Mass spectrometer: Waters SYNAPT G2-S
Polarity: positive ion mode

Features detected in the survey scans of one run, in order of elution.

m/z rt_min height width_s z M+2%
224.1642 18.02 6.5e2 198 - -
759.5559 18.02 6.2e2 49 - -
763.5530 18.02 4.9e2 62 - -
496.4190 18.02 4.8e2 36 - -
154.1233 18.02 4.4e2 37 - -
584.4671 18.02 4.0e2 25 - -
149.0233 18.08 1.4e3 245 - -
779.1552 18.08 1.4e3 24 1 -
177.1122 18.08 1.1e3 235 - -
415.2521 18.08 1.1e3 95 - -
792.6666 18.08 7.8e2 176 1 -
226.1437 18.08 7.1e2 78 - -
459.2745 18.08 6.2e2 37 - -
292.1898 18.08 5.5e2 128 - -
794.7273 18.08 4.5e2 37 - -
716.5399 18.08 4.5e2 24 - -
750.5219 18.16 1.4e3 50 1 -
227.2001 18.16 1.1e3 81 - -
816.6397 18.16 9.1e2 149 - -
238.1797 18.16 8.0e2 29 - -
388.2527 18.16 7.2e2 139 - -
328.2080 18.16 6.0e2 37 - -
285.2908 18.16 5.3e2 37 - -
198.1855 18.16 4.9e2 24 - -
697.6496 18.16 4.3e2 25 - -
307.2019 18.22 1.2e3 139 - -
199.1803 18.22 1.0e3 69 - -
407.3347 18.22 7.3e2 81 - -
369.4274 18.22 6.9e2 139 - -
732.5442 18.22 6.4e2 103 - -
428.3674 18.22 5.4e2 32 - -
614.4755 18.22 5.3e2 66 - -
575.5015 18.22 5.0e2 78 - -
235.1808 18.22 5.0e2 74 - -
831.6614 18.22 4.2e2 32 - -
264.1961 18.22 3.7e2 32 - -
614.1781 18.27 2.3e3 225 - -
237.1958 18.27 1.5e3 222 - -
520.3297 18.27 1.1e3 188 - -
277.1903 18.27 9.5e2 29 - -
261.1959 18.27 8.6e2 223 - -
371.3223 18.27 7.4e2 49 - -
808.7374 18.27 7.2e2 86 - -
399.3555 18.27 6.7e2 86 - -
468.3869 18.27 6.5e2 156 - -
325.3266 18.27 6.2e2 66 - -
820.7297 18.27 5.9e2 53 1 -
212.2009 18.27 5.8e2 135 - -
644.4890 18.27 5.6e2 32 - -
457.2726 18.27 5.2e2 46 - -
764.2212 18.27 4.0e2 20 - -
786.6053 18.36 8.4e2 41 - -
251.0463 18.36 7.4e2 272 - -
179.1181 18.36 5.6e2 49 - -
782.7175 18.36 5.6e2 24 - -
825.7755 18.36 5.1e2 34 - -
577.3679 18.36 5.0e2 34 - -
551.5000 18.41 1.2e3 74 - -
341.3515 18.41 8.4e2 103 - -
441.3208 18.41 8.2e2 149 - -
794.7114 18.41 7.7e2 74 - -
347.3133 18.41 7.4e2 111 - -
658.5053 18.41 4.1e2 44 - -
611.3495 18.41 4.0e2 20 - -
182.1901 18.50 1.1e3 140 - -
185.1653 18.50 7.3e2 107 - -
615.1803 18.50 6.3e2 205 - -
764.2026 18.50 5.6e2 34 - -
641.5903 18.50 5.0e2 32 - -
570.4561 18.50 4.9e2 49 - -
774.6013 18.50 4.5e2 37 - -
664.4539 18.55 3.1e3 210 - -
538.1614 18.55 2.8e3 259 - -
607.3902 18.55 1.2e3 120 - -
166.1589 18.55 8.8e2 210 - -
693.1758 18.55 6.9e2 86 - -
225.1960 18.55 6.4e2 169 - -
584.4760 18.55 5.9e2 36 - -
836.7696 18.55 5.7e2 78 - -
516.5381 18.55 5.1e2 78 - -
305.1835 18.55 4.9e2 69 - -
135.0801 18.55 4.8e2 132 - -
703.4971 18.55 4.5e2 44 - -
751.2404 18.64 2.6e3 46 - -
242.2837 18.64 1.4e3 90 - -
323.1953 18.64 1.1e3 208 - -
815.6626 18.64 7.0e2 41 - -
543.1304 18.64 5.6e2 69 - -
614.4835 18.64 4.7e2 41 - -
541.2633 18.64 4.6e2 29 - -
430.2436 18.64 3.5e2 42 - -
335.3393 18.64 3.4e2 24 - -
427.3858 18.69 8.8e2 54 - -
672.5231 18.69 7.9e2 160 - -
371.3269 18.69 6.6e2 172 - -
277.1857 18.69 6.1e2 20 - -
431.3920 18.69 4.5e2 66 - -
214.2528 18.75 1.8e3 237 - -
520.1384 18.75 1.0e3 73 - -
355.2164 18.75 8.3e2 123 - -
